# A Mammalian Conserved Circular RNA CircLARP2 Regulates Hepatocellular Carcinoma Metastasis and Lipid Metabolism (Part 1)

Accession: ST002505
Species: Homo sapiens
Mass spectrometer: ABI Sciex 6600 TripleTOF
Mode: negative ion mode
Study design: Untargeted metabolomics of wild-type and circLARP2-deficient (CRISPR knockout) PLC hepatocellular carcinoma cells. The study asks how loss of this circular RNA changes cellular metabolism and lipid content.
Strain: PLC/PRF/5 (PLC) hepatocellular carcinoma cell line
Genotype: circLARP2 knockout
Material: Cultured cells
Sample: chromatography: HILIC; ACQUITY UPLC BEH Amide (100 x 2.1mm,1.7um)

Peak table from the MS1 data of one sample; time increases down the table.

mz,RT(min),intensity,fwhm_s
132.900,2.70,1.3e3,6
197.031,2.70,1.1e3,12
195.812,2.70,9.9e2,7
136.891,2.71,7.0e3,41
534.318,2.71,1.4e3,4
270.796,2.71,1.1e3,6
345.151,2.72,3.0e3,8
518.143,2.73,4.2e3,8
183.006,2.73,1.3e3,12
177.040,2.73,1.2e3,4
273.126,2.73,1.0e3,5
321.092,2.74,7.4e3,8
112.051,2.74,5.2e3,10
326.108,2.74,4.6e3,8
270.074,2.74,3.6e3,9
287.141,2.74,2.9e3,2
345.145,2.74,2.9e3,6
215.014,2.74,2.3e3,4
122.977,2.74,1.8e3,9
283.048,2.74,1.7e3,7
308.115,2.74,1.2e3,3
146.864,2.74,1.2e3,5
517.147,2.74,1.2e3,6
272.072,2.74,1.1e3,5
673.524,2.74,1.0e3,6
125.898,2.74,9.3e2,10
528.266,2.76,1.8e3,5
315.089,2.76,1.4e3,10
394.118,2.76,1.2e3,6
333.090,2.77,6.6e3,7
237.093,2.77,4.9e3,6
259.111,2.77,3.8e3,9
552.277,2.77,3.7e3,5
659.506,2.77,2.3e3,4
226.145,2.77,1.8e3,5
450.203,2.77,1.5e3,7
506.288,2.78,3.6e3,3
255.113,2.78,3.3e3,6
215.017,2.78,2.0e3,7
449.132,2.78,1.3e3,6
303.143,2.78,9.6e2,3
395.133,2.79,7.7e3,8
237.096,2.79,3.7e3,13
135.894,2.79,3.7e3,35
231.027,2.79,2.5e3,8
245.093,2.79,2.3e3,3
225.123,2.79,1.9e3,10
325.091,2.79,1.3e3,7
137.893,2.79,1.2e3,17
422.111,2.79,1.1e3,5
213.016,2.80,4.6e3,11
555.276,2.80,2.4e3,5
130.889,2.80,1.8e3,5
150.053,2.80,1.3e3,9
250.146,2.80,1.2e3,5
197.807,2.80,1.2e3,24
158.938,2.80,1.1e3,32
217.045,2.80,1.1e3,3
321.095,2.81,8.3e3,7
250.097,2.81,4.2e3,7
229.139,2.81,2.0e3,3
480.268,2.81,1.1e3,5
331.131,2.81,9.9e2,13
318.084,2.81,9.5e2,11
207.015,2.82,8.5e3,7
452.122,2.82,5.9e3,14
206.017,2.82,2.2e3,7
197.091,2.82,2.0e3,6
328.060,2.82,1.5e3,11
143.106,2.82,1.2e3,14
795.642,2.82,1.1e3,6
134.865,2.82,1.1e3,11
324.081,2.83,5.7e3,9
224.029,2.83,4.0e3,5
163.007,2.83,3.9e3,8
211.109,2.83,3.8e3,9
355.067,2.83,2.9e3,9
500.103,2.83,2.7e3,9
329.191,2.83,2.6e3,11
373.108,2.83,2.2e3,10
659.524,2.83,2.1e3,5
354.066,2.83,1.8e3,9
451.123,2.83,1.7e3,8
293.150,2.83,1.4e3,9
741.555,2.83,1.1e3,5
269.027,2.83,9.8e2,5
195.809,2.83,9.6e2,42
411.051,2.83,9.5e2,9
448.037,2.84,1.8e3,5
277.089,2.84,1.5e3,8
398.286,2.84,1.4e3,7
227.204,2.84,1.3e3,4
132.899,2.84,1.1e3,13
365.113,2.84,1.0e3,6
498.287,2.86,8.5e3,7
406.040,2.86,6.2e3,9
370.060,2.86,2.0e3,9
499.113,2.86,1.9e3,7
334.108,2.86,1.8e3,7
325.096,2.86,1.7e3,6
192.053,2.86,1.5e3,8
197.955,2.86,1.4e3,3
392.132,2.86,1.1e3,15
137.983,2.86,1.1e3,4
157.122,2.87,3.0e3,9
273.127,2.87,2.8e3,6
405.040,2.87,2.3e3,7
227.015,2.87,2.1e3,7
713.563,2.87,2.0e3,3
244.095,2.87,2.0e3,11
414.071,2.87,1.7e3,6
310.987,2.87,1.5e3,5
346.144,2.87,1.3e3,5
763.553,2.87,1.2e3,6
135.969,2.87,1.1e3,5
96.922,2.87,1.0e3,38
310.097,2.88,1.4e3,8
715.582,2.88,1.1e3,5
413.069,2.88,1.0e3,7
281.092,2.88,9.6e2,8
735.520,2.89,7.5e3,5
308.118,2.89,3.1e3,4
507.270,2.89,1.9e3,3
741.535,2.89,1.7e3,4
861.544,2.89,1.7e3,10
495.273,2.89,1.5e3,5
795.502,2.89,1.5e3,9
197.095,2.89,1.3e3,5
448.043,2.89,1.1e3,6
280.623,2.89,1.0e3,5
168.070,2.89,9.3e2,3
345.146,2.90,8.6e3,5
735.525,2.90,8.5e3,8
483.272,2.90,4.5e3,5
761.581,2.90,3.8e3,3
311.161,2.90,1.9e3,5
690.562,2.90,1.8e3,9
795.486,2.90,1.7e3,6
206.080,2.90,1.7e3,7
745.503,2.90,1.7e3,4
797.484,2.90,1.1e3,6
161.035,2.90,9.4e2,14
673.527,2.91,7.9e3,4
723.521,2.91,4.0e3,5
481.256,2.91,3.8e3,5
327.138,2.91,3.4e3,10
229.134,2.91,3.3e3,5
478.288,2.91,2.5e3,5
398.031,2.91,2.4e3,18
180.033,2.91,1.8e3,10
343.089,2.91,1.7e3,8
335.112,2.91,1.2e3,11
709.506,2.92,6.1e3,4
198.954,2.92,5.0e3,26
190.036,2.92,2.5e3,16
492.345,2.92,2.3e3,7
258.922,2.92,2.0e3,18
233.092,2.92,1.4e3,8
478.153,2.92,1.1e3,9
197.958,2.92,1.1e3,14
222.063,2.92,1.1e3,8
941.571,2.92,9.8e2,3
265.150,2.92,9.6e2,11
302.929,2.92,9.4e2,22
479.147,2.93,4.5e3,10
234.062,2.93,4.3e3,11
164.837,2.93,1.5e3,13
171.139,2.93,1.3e3,16
337.121,2.95,3.7e3,6
490.330,2.95,1.2e3,5
401.163,2.96,7.2e3,4
257.114,2.96,1.7e3,5
97.005,2.97,6.4e3,6
140.009,2.97,4.4e3,5
158.038,2.97,4.3e3,6
229.065,2.97,2.6e3,6
390.098,2.97,1.8e3,5
186.055,2.97,1.1e3,9
163.045,2.98,3.6e3,16
465.314,2.98,1.7e3,10
193.015,2.98,1.1e3,4
331.077,2.99,2.1e3,7
164.058,2.99,2.0e3,8
514.302,2.99,2.0e3,6
259.112,2.99,1.3e3,7
432.312,2.99,1.2e3,4
597.305,2.99,1.0e3,25
119.036,3.02,5.1e3,16
894.567,3.02,1.5e3,5
552.309,3.03,4.9e3,4
359.078,3.03,3.4e3,10
602.302,3.03,3.0e3,4
464.313,3.04,6.3e3,8
528.289,3.04,4.7e3,5
328.118,3.04,3.7e3,3
303.137,3.04,2.6e3,10
578.300,3.04,1.8e3,4
347.243,3.04,1.5e3,5
868.555,3.04,1.4e3,5
462.295,3.06,7.1e3,4
